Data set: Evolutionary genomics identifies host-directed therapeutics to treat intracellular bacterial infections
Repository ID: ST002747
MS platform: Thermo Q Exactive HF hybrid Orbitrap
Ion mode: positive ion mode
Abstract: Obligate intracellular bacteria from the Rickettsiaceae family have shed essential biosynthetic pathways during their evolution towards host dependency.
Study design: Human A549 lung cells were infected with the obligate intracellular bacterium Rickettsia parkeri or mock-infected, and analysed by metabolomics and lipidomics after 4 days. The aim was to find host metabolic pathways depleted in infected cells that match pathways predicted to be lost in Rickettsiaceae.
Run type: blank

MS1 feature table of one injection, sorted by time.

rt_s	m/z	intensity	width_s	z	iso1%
476	184.9854	2.7e5	13	-	-
476	196.1801	2.5e5	34	-	-
476	107.0703	2.1e5	16	-	-
476	187.1076	9.6e4	3	-	-
476	142.1226	8.7e4	13	-	-
476	128.0535	7.8e4	3	-	-
476	193.1261	3.9e5	4	-	-
476	232.1141	9.6e4	9	-	-
476	117.0658	7.9e4	8	-	-
476	196.1175	7.8e4	5	-	-
477	196.1778	2.5e5	13	-	-
477	193.9298	1.2e5	10	-	-
477	180.9896	8.4e4	13	-	-
477	154.9901	7.5e4	11	-	-
478	234.9563	3.5e5	9	-	-
478	128.0706	1.2e5	20	-	-
478	122.0963	8.3e4	10	-	-
478	158.1539	8.3e4	12	-	-
478	114.0913	8.8e5	16	-	-
478	135.1015	5.9e5	57	-	-
478	90.9766	1.5e5	6	-	-
478	236.9567	1.2e5	8	-	-
478	220.8910	9.9e4	11	-	-
478	251.8887	9.3e4	4	-	-
478	128.1070	9.3e4	15	-	-
478	138.9953	1.2e5	11	-	-
479	93.0738	5.9e5	25	-	-
479	247.1401	2.0e5	2	-	-
479	261.9173	2.0e5	11	-	-
479	97.0397	9.9e4	16	-	-
479	159.9691	9.3e4	12	-	-
479	61.0398	6.0e5	21	-	-
480	161.0920	2.6e5	4	-	-
480	132.0766	2.3e5	5	-	-
480	201.0367	1.0e5	3	-	-
480	361.0127	8.4e4	3	-	-
480	477.2045	4.3e5	2	-	-
480	207.1501	4.2e5	3	1	19
480	283.0698	3.1e5	3	-	-
480	293.0250	2.0e5	3	-	-
480	499.1861	1.7e5	2	-	-
480	283.1432	1.5e5	3	-	-
480	391.0019	1.4e5	3	-	-
480	277.0617	1.2e5	2	-	-
480	381.0464	9.8e4	3	-	-
480	240.1037	7.4e4	3	-	-
480	412.9839	1.4e5	3	-	-
480	228.0976	9.4e4	3	-	-
481	214.1015	6.5e5	79	-	-
481	196.1610	2.1e5	8	-	-
481	214.1087	1.8e5	10	-	-
481	229.1453	1.1e5	3	-	-
482	136.0617	9.8e5	5	-	-
482	196.1832	9.3e4	19	-	-
482	211.0965	1.2e5	38	-	-
483	214.0701	2.4e5	8	-	-
483	299.1423	1.6e5	2	-	-
483	172.9563	1.2e5	9	-	-
483	166.1234	1.1e5	2	-	-
483	214.9730	9.9e4	3	-	-
483	223.0538	8.1e4	21	-	-
483	277.1605	4.1e5	2	-	-
483	331.1724	1.6e5	2	-	-
483	450.0183	1.1e5	8	-	-
483	214.9803	2.6e5	8	-	-
483	213.2113	9.8e4	4	-	-
484	234.0251	2.2e5	7	-	-
484	136.0926	9.0e4	2	-	-
484	189.1230	7.4e4	2	-	-
484	90.0549	9.8e5	7	-	-
484	146.1652	4.6e5	5	-	-
484	114.0662	2.9e5	38	-	-
484	92.8214	2.7e5	2	-	-
484	226.1857	1.3e5	2	-	-
484	224.1736	1.2e5	2	-	-
484	308.0909	7.7e4	2	-	-
485	134.1003	8.4e5	4	-	-
485	244.9697	4.0e5	9	-	-
485	299.1559	3.7e5	2	-	-
485	93.3267	3.0e5	3	-	-
485	240.9248	2.2e5	17	-	-
485	386.9105	1.4e5	6	-	-
485	263.0418	1.4e5	5	-	-
485	114.1278	1.2e5	5	-	-
485	152.0566	9.2e4	8	-	-
485	256.0068	8.2e4	2	-	-
485	227.1922	5.7e5	3	-	-
485	307.9782	2.2e5	7	-	-
485	241.0599	2.2e5	5	-	-
485	144.0655	1.7e5	38	-	-
485	112.0505	1.4e5	20	-	-
485	153.1141	1.1e5	5	-	-
485	94.0709	1.3e6	4	-	-
485	135.1014	4.8e5	2	-	-
485	285.9963	4.3e5	7	-	-
485	192.9985	4.0e5	6	-	-
485	239.0592	3.3e5	5	-	-
485	330.1182	2.9e5	5	-	-
485	254.1585	2.4e5	2	-	-
485	422.1843	2.3e5	4	-	-
485	266.9518	1.8e5	7	-	-
485	280.0860	1.4e5	4	-	-
485	171.0814	1.4e5	4	-	-
485	261.0414	1.2e5	5	-	-
485	411.8654	1.2e5	9	-	-
485	342.9467	1.1e5	9	-	-
485	228.2320	8.2e4	21	-	-
485	330.0083	7.6e4	18	-	-
486	172.0877	1.1e6	11	1	8
486	277.1467	4.8e5	2	-	-
486	331.1258	2.6e5	5	-	-
486	226.1233	2.1e5	12	-	-
486	428.0947	2.0e5	5	-	-
486	197.1675	1.3e5	12	-	-
486	196.1189	9.9e4	5	-	-
486	361.0183	8.4e4	7	-	-
486	214.1485	2.3e5	10	-	-
486	232.1137	1.1e5	4	-	-
487	142.0039	1.5e5	11	-	-
487	339.0367	1.3e5	6	-	-
487	381.0001	8.8e4	3	-	-
487	152.1076	1.2e5	3	-	-
487	125.1073	1.0e5	4	-	-
487	277.1603	4.5e5	3	-	-
487	107.0703	2.2e5	17	-	-
487	234.0017	9.9e4	5	-	-
487	210.1701	8.7e4	6	-	-
488	299.1423	1.0e5	2	-	-
488	88.0757	6.7e5	13	-	-
488	161.0920	2.2e5	2	-	-
488	370.8390	1.1e5	29	-	-
489	137.0377	2.5e5	9	-	-
490	196.1611	2.4e5	4	-	-
490	233.1219	1.0e5	8	-	-
490	184.0938	1.3e5	3	-	-
490	207.0823	1.0e5	2	-	-
491	391.2839	8.8e4	24	-	-
491	183.9886	8.0e4	24	-	-
492	214.0330	2.4e5	20	-	-
492	252.1602	2.2e5	3	-	-
492	129.1022	1.8e5	5	-	-
492	214.0667	1.1e5	5	-	-
492	172.9563	1.0e5	23	-	-
492	60.0559	8.1e4	7	-	-
493	129.0658	2.7e5	3	-	-
493	133.0909	2.5e5	2	-	-
493	196.1801	2.4e5	27	-	-
493	184.9854	2.0e5	25	-	-
493	313.8885	1.8e5	35	-	-
493	88.0918	1.4e5	2	-	-
493	200.1921	1.3e5	2	-	-
493	73.0648	1.1e5	29	-	-
493	214.0360	9.2e4	6	-	-
493	183.1578	7.4e4	4	-	-
493	181.9882	8.3e4	10	-	-
494	146.0811	7.8e4	13	-	-
494	116.0706	7.0e5	46	-	-
494	102.0550	2.6e5	4	-	-
494	196.1845	1.1e5	22	-	-
494	167.1296	1.0e5	2	-	-
494	214.9725	9.5e4	7	-	-
495	112.1120	3.7e5	32	-	-
495	111.0917	1.1e5	19	-	-
495	148.6566	9.2e4	4	-	-
495	175.1076	8.9e4	5	-	-
495	105.0444	9.2e4	3	-	-
495	195.0798	8.0e5	3	-	-
495	209.1513	5.6e5	4	-	-
495	203.1138	3.5e5	3	-	-
496	214.0701	1.9e5	18	-	-
496	217.0614	1.7e5	3	-	-
496	173.0919	1.5e5	3	-	-
496	214.1153	1.1e5	5	-	-
496	214.0599	8.7e4	4	-	-
497	88.0757	6.3e5	7	-	-
497	170.0963	1.1e5	38	-	-
497	95.0603	7.9e4	8	-	-
497	184.9492	7.7e4	2	-	-
498	155.0865	5.2e5	3	-	-
498	330.1698	7.5e4	25	-	-
498	95.0491	5.7e5	28	-	-
498	112.0869	3.1e5	4	-	-
498	232.1142	9.9e4	7	-	-
498	196.1557	1.2e5	10	-	-
498	218.1534	8.4e4	26	-	-
499	114.0913	9.0e5	6	-	-
499	428.0365	3.8e5	38	-	-
499	116.0165	8.4e4	5	-	-
499	111.0553	9.4e4	21	-	-
499	320.9890	8.3e4	7	-	-
500	167.1297	2.1e5	3	-	-
500	76.0216	9.0e4	3	-	-
500	60.0446	2.7e5	43	-	-
500	76.0393	1.9e5	2	-	-
500	142.0038	1.4e5	15	-	-
500	214.0666	1.2e5	9	-	-
500	186.9809	1.1e5	26	-	-
500	105.0446	9.7e4	4	-	-
500	162.0219	5.2e5	5	-	-
500	255.1009	3.1e5	3	-	-
